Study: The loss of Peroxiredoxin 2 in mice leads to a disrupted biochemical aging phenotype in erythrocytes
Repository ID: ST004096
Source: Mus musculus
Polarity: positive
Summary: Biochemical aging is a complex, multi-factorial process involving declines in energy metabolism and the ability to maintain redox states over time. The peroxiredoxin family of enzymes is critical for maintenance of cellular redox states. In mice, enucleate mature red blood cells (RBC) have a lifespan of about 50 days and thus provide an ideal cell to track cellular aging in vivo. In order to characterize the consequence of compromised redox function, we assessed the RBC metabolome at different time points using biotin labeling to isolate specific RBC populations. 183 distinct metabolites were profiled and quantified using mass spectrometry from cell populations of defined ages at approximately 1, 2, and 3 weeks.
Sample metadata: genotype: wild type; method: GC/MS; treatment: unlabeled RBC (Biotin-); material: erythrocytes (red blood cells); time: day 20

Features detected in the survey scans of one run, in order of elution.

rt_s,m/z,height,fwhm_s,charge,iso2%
285,108.1,2.2e5,2,-,-
285,110.0,2.1e5,1,-,-
285,180.1,2.0e5,1,-,-
285,268.4,1.9e5,2,-,-
285,253.3,1.9e5,2,-,-
285,65.0,1.8e5,2,-,-
285,184.2,1.7e5,2,-,-
285,281.1,1.5e5,3,-,-
285,181.2,1.4e5,1,-,-
285,141.0,1.4e5,1,-,-
285,153.2,1.3e5,1,-,-
285,159.0,1.1e5,2,-,-
285,183.1,1.0e5,2,-,-
285,140.3,9.4e4,2,-,-
285,95.2,9.2e4,1,-,-
285,167.4,7.9e4,2,-,-
285,160.4,7.4e4,2,-,-
285,122.9,7.4e4,1,-,-
285,138.1,7.0e4,1,-,-
285,221.4,6.6e4,2,-,-
285,52.1,2.9e5,1,-,-
285,146.1,1.8e5,3,-,-
285,92.0,1.4e5,2,-,-
285,174.3,8.1e4,2,-,-
285,251.4,7.3e4,2,-,-
286,94.1,1.4e5,2,-,-
286,133.1,3.2e5,1,-,-
286,218.1,2.1e5,1,1,-
286,145.6,1.9e5,2,-,-
286,93.9,1.5e5,2,-,-
286,163.1,1.3e5,1,-,-
286,189.2,1.2e5,2,-,-
287,132.7,8.6e4,1,-,-
287,267.1,9.8e4,3,-,-
287,95.4,7.3e4,1,-,-
287,68.1,2.7e5,1,-,-
287,96.1,1.8e5,2,-,-
287,101.7,1.0e5,1,-,-
290,120.1,1.5e5,2,-,-
290,68.6,1.2e5,2,-,-
291,86.2,3.3e5,1,-,-
291,355.1,7.2e4,2,-,-
291,149.3,7.7e4,1,-,-
292,70.1,3.2e5,1,-,-
292,54.1,2.9e5,1,-,-
292,89.1,2.6e5,1,-,-
292,80.5,2.6e5,1,-,-
292,61.1,2.2e5,1,-,-
292,107.3,8.6e4,1,1,-
292,60.1,7.4e4,1,-,-
292,266.7,7.3e4,5,-,-
292,91.1,2.6e5,1,1,15
292,57.1,2.0e5,1,-,-
292,79.3,1.1e5,1,-,-
292,66.0,1.1e5,3,-,-
292,267.1,9.9e4,5,-,-
292,106.9,9.8e4,1,-,-
292,53.1,9.2e4,1,-,-
292,79.0,6.7e4,1,-,-
294,203.1,3.0e5,1,-,-
294,142.4,3.0e5,1,-,-
294,101.1,1.5e5,1,-,-
294,204.4,8.7e4,1,-,-
294,189.1,8.4e4,1,-,-
294,116.0,7.9e4,2,-,-
294,187.3,6.8e4,3,-,-
294,188.2,3.0e5,2,-,-
294,59.1,2.9e5,1,-,-
294,71.1,1.5e5,1,-,-
294,86.9,7.9e4,1,-,-
294,194.2,2.0e5,2,-,-
294,209.1,1.7e5,1,-,-
294,193.1,1.4e5,1,-,-
294,141.2,1.1e5,1,-,-
294,166.1,9.5e4,1,-,-
294,84.1,6.8e4,2,-,-
294,54.2,1.2e5,1,-,-
294,97.2,7.7e4,1,-,-
295,209.2,8.1e4,3,-,-
295,95.9,1.5e5,1,-,-
295,206.2,1.0e5,3,-,-
295,281.1,2.0e5,4,1,-
295,100.3,1.3e5,3,-,-
295,133.1,1.3e5,3,-,-
295,117.1,9.2e4,2,-,-
295,175.7,8.0e4,2,-,-
295,61.1,7.6e4,1,-,-
295,203.4,6.5e4,2,-,-
296,101.2,2.8e5,1,-,-
296,59.1,2.8e5,1,-,-
296,66.0,2.1e5,2,-,-
296,58.1,2.1e5,1,-,-
296,146.2,1.8e5,2,-,-
296,131.1,1.6e5,1,-,-
296,205.2,9.8e4,2,-,-
296,177.2,9.4e4,1,-,-
296,66.6,9.0e4,2,-,-
296,87.2,8.7e4,1,-,-
296,80.6,1.0e5,1,-,-
296,99.3,8.1e4,2,-,-
296,94.8,6.6e4,2,-,-
296,100.0,1.5e5,2,-,-
297,115.1,1.1e5,3,-,-
297,267.1,1.0e5,3,-,-
298,192.7,6.8e4,2,-,-
300,124.1,9.8e4,1,-,-
300,71.5,7.3e4,3,-,-
300,97.1,6.5e4,2,-,-
300,82.1,6.5e4,2,-,-
301,187.9,1.8e5,2,-,-
301,70.1,6.8e4,3,-,-
301,86.0,1.0e5,2,-,-
301,203.3,1.0e5,1,-,-
301,174.3,2.9e5,1,1,-
301,144.1,1.4e5,2,-,-
301,131.1,1.3e5,2,-,-
301,57.0,7.8e4,2,-,-
302,59.1,1.6e5,2,1,22
302,209.2,1.2e5,3,1,-
302,56.1,1.2e5,3,-,-
302,146.0,7.9e4,2,-,-
302,117.1,7.8e4,2,-,-
302,129.4,7.0e4,2,-,-
302,120.0,9.7e4,2,-,-
302,71.1,9.6e4,3,-,-
302,84.1,8.6e4,1,-,-
302,191.2,9.2e4,3,-,-
302,251.0,6.7e4,1,-,-
302,266.3,6.6e4,2,-,-
303,356.1,1.7e5,1,-,-
303,146.4,1.5e5,3,-,-
303,268.0,1.4e5,1,-,-
303,357.1,8.8e4,1,1,-
303,269.0,7.4e4,2,-,-
303,89.1,8.5e4,1,-,-
303,144.1,6.7e4,2,-,-
305,96.0,9.4e4,4,-,-
305,189.2,9.2e4,2,-,-
305,111.2,7.1e4,1,-,-
305,186.2,2.5e5,1,-,-
305,59.1,1.7e5,2,-,-
306,117.1,8.2e4,2,-,-
306,101.2,7.5e4,1,-,-
306,58.1,1.7e5,2,-,-
306,85.2,1.6e5,2,-,-
306,131.1,8.3e4,2,-,-
306,188.1,1.9e5,2,-,-
306,148.2,1.9e5,3,-,-
307,206.5,1.5e5,2,-,-
307,146.0,1.4e5,3,-,-
307,216.1,1.1e5,1,-,-
307,149.2,1.0e5,2,-,-
307,65.9,8.2e4,2,-,-
307,69.1,2.3e5,1,-,-
307,133.2,1.1e5,2,-,-
308,204.1,1.1e5,2,-,-
308,266.7,8.6e4,2,-,-
308,355.1,7.0e4,1,-,-
309,146.5,1.6e5,2,-,-
309,281.1,1.5e5,4,-,-
309,282.0,6.4e4,2,-,-
310,68.8,1.1e5,2,-,-
310,209.1,2.0e5,1,-,-
310,195.2,2.0e5,1,-,-
310,210.1,9.9e4,1,-,-
310,57.1,7.1e4,2,-,-
311,56.1,1.5e5,2,-,-
311,70.1,1.2e5,2,-,-
311,187.9,8.9e4,1,-,-
311,117.1,7.8e4,1,-,-
311,221.1,7.3e4,4,-,-
311,206.5,1.3e5,2,-,-
311,55.1,7.2e4,2,-,-
311,170.2,6.9e4,1,-,-
313,208.1,1.7e5,1,-,-
313,188.2,1.1e5,7,-,-
313,130.9,7.0e4,3,-,-
313,192.1,2.4e5,2,-,-
313,242.3,1.1e5,1,-,-
313,52.1,6.5e4,1,-,-
314,72.1,2.8e5,2,-,-
314,99.9,9.7e4,2,-,-
314,193.1,7.5e4,2,-,-
315,146.2,1.3e5,2,-,-
315,68.8,9.1e4,3,-,-
316,66.1,7.1e4,8,-,-
317,150.8,1.0e5,1,-,-
318,84.5,9.4e4,2,-,-
318,72.3,2.9e5,3,-,-
318,196.2,1.8e5,1,1,-
318,83.2,6.5e4,2,-,-
318,82.2,6.7e4,2,-,-
319,100.1,1.0e5,2,-,-
319,281.1,3.1e5,2,1,21
319,146.1,1.3e5,5,-,-
319,59.1,1.3e5,1,1,20
319,89.1,1.2e5,1,-,-
319,117.0,1.2e5,1,-,-
319,64.1,1.0e5,1,-,-
319,216.2,9.1e4,1,-,-
